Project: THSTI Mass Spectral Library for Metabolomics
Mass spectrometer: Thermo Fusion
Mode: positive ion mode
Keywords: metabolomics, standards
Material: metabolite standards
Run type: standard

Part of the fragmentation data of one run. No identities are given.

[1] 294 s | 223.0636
very strong (above 50% of base peak): 205.0356
medium (5-20%): 79.8935,89.9277,111.9275,201.8692

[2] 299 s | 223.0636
very strong (above 50% of base peak): 173.5201
medium (5-20%): 62.4367,70.0946,73.5893,74.3383,74.4187,91.5261,173.5292,184.7944,188.0954

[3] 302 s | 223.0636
very strong (above 50% of base peak): 173.5249
strong (20-50%): 100.6116,113.4801,188.7131,209.0132
medium (5-20%): 51.5818,60.2535,63.7097,121.4163,160.8536

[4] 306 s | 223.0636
very strong (above 50% of base peak): 173.5196
strong (20-50%): 173.5288
medium (5-20%): 51.2447,57.5337,65.5682,99.1778,99.4438,111.6056,137.2035,193.2839

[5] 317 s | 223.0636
very strong (above 50% of base peak): 173.5202
medium (5-20%): 54.7063,58.0826,65.3919,84.4885,106.8169,193.4458

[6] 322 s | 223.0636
very strong (above 50% of base peak): 173.5216
medium (5-20%): 52.6301,66.2321,102.1117,135.2782,197.5386

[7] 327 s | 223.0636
very strong (above 50% of base peak): 131.9458,201.0013,209.0133,209.8795
strong (20-50%): 136.9634

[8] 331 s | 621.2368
very strong (above 50% of base peak): 610.4239,621.2414
strong (20-50%): 122.1139,128.1124,164.8737,208.9251,331.8830,355.3723,371.3703,500.9687

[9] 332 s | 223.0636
very strong (above 50% of base peak): 55.0550,82.9760,209.0134,219.0617

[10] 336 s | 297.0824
very strong (above 50% of base peak): 283.0322
strong (20-50%): 88.9829,267.0007
medium (5-20%): 53.0009,79.1146,101.0777,125.0933,127.0673

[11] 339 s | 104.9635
very strong (above 50% of base peak): 91.0582
strong (20-50%): 95.0167
medium (5-20%): 81.0010,93.0371,95.0497,96.9959
weak (below 5%): 99.9218

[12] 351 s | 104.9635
very strong (above 50% of base peak): 91.0582
strong (20-50%): 95.0161,96.9954
medium (5-20%): 81.0010,93.0375
weak (below 5%): 56.8910,70.8778,78.9411,79.0215,103.0553

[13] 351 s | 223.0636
very strong (above 50% of base peak): 78.0187,84.9605,120.8710,167.1895,185.1159,209.0128

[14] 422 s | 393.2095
very strong (above 50% of base peak): 393.2097
weak (below 5%): 70.0675,92.0330,224.7529,231.0884,233.8932,244.1790,281.2084,331.2202

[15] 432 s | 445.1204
very strong (above 50% of base peak): 339.0941
strong (20-50%): 301.0784,325.0781,343.0893,357.1052
medium (5-20%): 283.0701,295.1063,324.0726,340.0966,369.1065

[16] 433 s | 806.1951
very strong (above 50% of base peak): 431.0652
strong (20-50%): 357.0286,369.0310,370.0361,371.0438,382.0388,399.1279,432.0715
medium (5-20%): 315.0201,400.0489

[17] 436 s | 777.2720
very strong (above 50% of base peak): 399.1281,400.1310
strong (20-50%): 401.1335
weak (below 5%): 144.9407,279.0874,280.0914,339.0959,385.9998,619.1595,759.2015

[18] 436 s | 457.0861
very strong (above 50% of base peak): 399.1279
strong (20-50%): 301.0679
medium (5-20%): 279.0875
weak (below 5%): 109.8869,177.8559,209.9731,224.0514,400.1321

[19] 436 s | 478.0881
very strong (above 50% of base peak): 331.0740,341.0576,355.0739,359.0688
strong (20-50%): 59.8946,170.7909,205.2126,301.0694,317.0582,373.0836

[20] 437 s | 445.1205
very strong (above 50% of base peak): 301.0804,339.0939
strong (20-50%): 325.0805,343.0915,357.1076
medium (5-20%): 220.0571,241.0855,324.0713,360.9544,369.1095

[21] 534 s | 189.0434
very strong (above 50% of base peak): 84.9599
medium (5-20%): 60.0822,70.0848,70.8897

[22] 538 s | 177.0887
very strong (above 50% of base peak): 84.9599
strong (20-50%): 116.9722,118.9675
medium (5-20%): 102.9710,117.9806,119.9761
weak (below 5%): 72.8928,98.9620,120.9815,154.0124

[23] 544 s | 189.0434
very strong (above 50% of base peak): 84.9605
strong (20-50%): 173.5177,173.5274
medium (5-20%): 54.3461,58.5706,67.1350,67.8258,71.2157,82.2412,184.7965

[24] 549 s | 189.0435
very strong (above 50% of base peak): 84.9600
medium (5-20%): 66.0333,66.9440,81.9447,119.8708,155.9542

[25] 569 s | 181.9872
very strong (above 50% of base peak): 84.9607
medium (5-20%): 102.9714
weak (below 5%): 90.9487

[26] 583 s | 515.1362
very strong (above 50% of base peak): 207.0106,225.0225
strong (20-50%): 100.1128,119.0863,249.0222,251.0382,261.0221,263.0389,291.0326
medium (5-20%): 305.0489

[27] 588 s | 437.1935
very strong (above 50% of base peak): 437.1974
medium (5-20%): 303.1201
weak (below 5%): 90.9773,97.8660,182.1733,196.9436,220.9354,246.0825,304.1275,385.7232

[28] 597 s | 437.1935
very strong (above 50% of base peak): 437.1979
medium (5-20%): 90.9774,303.1215
weak (below 5%): 219.7444,221.8904,261.0228

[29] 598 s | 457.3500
very strong (above 50% of base peak): 457.3498
weak (below 5%): 180.8612,275.8439,322.6956,323.6992,355.1297,365.6876,384.9961,386.8858,386.9556

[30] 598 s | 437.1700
very strong (above 50% of base peak): 437.1729
strong (20-50%): 90.9775
medium (5-20%): 123.1591,191.9129,303.1222
weak (below 5%): 216.7583,386.2615

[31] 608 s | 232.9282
very strong (above 50% of base peak): 173.5259
strong (20-50%): 84.9600,173.5163
medium (5-20%): 52.6866,54.8627,64.6659,70.6200,150.2147

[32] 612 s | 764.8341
very strong (above 50% of base peak): 288.9221
strong (20-50%): 90.9774,220.9346
medium (5-20%): 158.9648
weak (below 5%): 220.9766,344.9944,397.8281,426.7299,431.6984,585.9564

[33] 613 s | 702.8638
very strong (above 50% of base peak): 158.9642,226.9515
strong (20-50%): 90.9774
medium (5-20%): 63.8976,220.9362,245.2437,386.8757,386.9026
weak (below 5%): 249.0319,254.9121

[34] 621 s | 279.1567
very strong (above 50% of base peak): 149.0235,219.0570
strong (20-50%): 84.9600,158.9279
medium (5-20%): 80.9486,176.9397,186.9241,201.0480,204.9349,232.9295

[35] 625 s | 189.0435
very strong (above 50% of base peak): 84.9599
medium (5-20%): 92.9503,102.9708
weak (below 5%): 69.0042,129.9896,148.0073

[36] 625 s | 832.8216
very strong (above 50% of base peak): 288.9221
strong (20-50%): 220.9349
medium (5-20%): 61.0071,66.0869,90.9775,102.0518,226.9533,486.3931,628.4459,788.7707

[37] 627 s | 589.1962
very strong (above 50% of base peak): 589.1965
medium (5-20%): 90.9775
weak (below 5%): 130.0461,225.0009,225.8470,351.9004,386.2251

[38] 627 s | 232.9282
very strong (above 50% of base peak): 173.5202
strong (20-50%): 84.9604
medium (5-20%): 173.5296
weak (below 5%): 54.9441,55.3233,58.6453,68.2056,85.4367,100.5920,115.7363

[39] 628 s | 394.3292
very strong (above 50% of base peak): 94.9087,96.0651,134.0975,172.0469,232.9298,376.8897,386.8332,386.9438

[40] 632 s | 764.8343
very strong (above 50% of base peak): 288.9220
strong (20-50%): 90.9774,220.9344
medium (5-20%): 158.9650,386.9326
weak (below 5%): 108.1027,193.9590,248.9631,264.8490,757.6513

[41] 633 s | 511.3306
very strong (above 50% of base peak): 203.0229,343.1795
strong (20-50%): 185.0122,221.0334,325.1690
medium (5-20%): 90.9768,217.0386,344.1827,357.1955,361.1886

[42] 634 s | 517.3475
very strong (above 50% of base peak): 449.3610
medium (5-20%): 90.9774,158.9647,309.2065,450.3669
weak (below 5%): 176.9236,201.9054,304.6762,338.8297,386.7176

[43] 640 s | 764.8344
very strong (above 50% of base peak): 288.9222
strong (20-50%): 220.9348
medium (5-20%): 90.9774
weak (below 5%): 204.9172,226.9536,280.8539,386.7581,386.7927,451.4333,547.8898

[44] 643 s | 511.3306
very strong (above 50% of base peak): 203.0228,343.1793
strong (20-50%): 185.0122,221.0334,325.1686
medium (5-20%): 90.9768,217.0384,344.1825,357.1950,361.1899

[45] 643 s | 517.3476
very strong (above 50% of base peak): 449.3603
medium (5-20%): 90.9774,158.9648,309.2048,450.3673
weak (below 5%): 89.9194,125.0769,173.9813,336.2480,370.9789

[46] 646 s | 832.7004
very strong (above 50% of base peak): 360.3242,406.3296
strong (20-50%): 288.9221
medium (5-20%): 90.9772,220.9361
weak (below 5%): 226.9537,361.3294,386.7543,386.8075,407.3337

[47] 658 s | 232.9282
very strong (above 50% of base peak): 173.5184,173.5279
strong (20-50%): 84.9605
medium (5-20%): 63.4089,77.9861,97.8997,129.5905

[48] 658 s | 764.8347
very strong (above 50% of base peak): 288.9222
strong (20-50%): 220.9346
medium (5-20%): 90.9775
weak (below 5%): 158.9660,239.9678,296.2050,386.4563,415.2885,465.0760,508.2581

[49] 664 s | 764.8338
very strong (above 50% of base peak): 288.9222
strong (20-50%): 220.9348
medium (5-20%): 90.9774,386.8786,386.9073,617.1219
weak (below 5%): 158.9653,357.2314,607.3560,636.0062

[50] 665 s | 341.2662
very strong (above 50% of base peak): 341.2663
strong (20-50%): 88.0766,90.9774,102.0922
medium (5-20%): 80.9484
weak (below 5%): 126.9174,131.1194,131.9363,176.1330

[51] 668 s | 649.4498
very strong (above 50% of base peak): 649.4500
weak (below 5%): 51.0308,90.9773,154.0012,158.9648,222.1212,250.8672,386.8578,440.7459,459.2034

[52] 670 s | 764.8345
very strong (above 50% of base peak): 288.9221
strong (20-50%): 220.9346
medium (5-20%): 90.9774,158.9645
weak (below 5%): 226.9533,437.8333,617.7739,626.9462,665.7680,695.3173

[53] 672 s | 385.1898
very strong (above 50% of base peak): 217.0385
strong (20-50%): 199.0276,235.0486
medium (5-20%): 185.0132,203.0234,231.0559
weak (below 5%): 68.0159,97.1018,141.0234,210.0900

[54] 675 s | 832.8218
very strong (above 50% of base peak): 288.9222
strong (20-50%): 90.9775,220.9361
medium (5-20%): 105.1087,158.9651,161.9034,249.9694,300.3379,386.7528,555.4634

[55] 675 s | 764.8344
very strong (above 50% of base peak): 288.9222
strong (20-50%): 90.9774,220.9350
medium (5-20%): 158.9654
weak (below 5%): 318.3198,321.7463,370.9010,476.8752,506.2272,689.5488

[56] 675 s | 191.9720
very strong (above 50% of base peak): 173.5180,173.5277
strong (20-50%): 84.9605
medium (5-20%): 68.2254,68.4135,74.1286,102.3564,107.7039,121.5318,132.9595

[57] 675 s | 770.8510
very strong (above 50% of base peak): 226.9517
strong (20-50%): 90.9774,158.9653
medium (5-20%): 81.0712,147.9781,172.1843,220.9356,378.0210,435.8784,595.7380

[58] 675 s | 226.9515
very strong (above 50% of base peak): 90.9769
weak (below 5%): 112.0350,216.8098

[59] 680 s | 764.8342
very strong (above 50% of base peak): 288.9221
strong (20-50%): 90.9774,220.9347
medium (5-20%): 158.9657
weak (below 5%): 226.9525,233.8199,350.8929,386.7005,386.7292,592.9175

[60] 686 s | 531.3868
very strong (above 50% of base peak): 531.3870
weak (below 5%): 55.0319,59.0426,79.8741,82.9456,149.9462,222.1654,317.1725,389.2295,491.4024
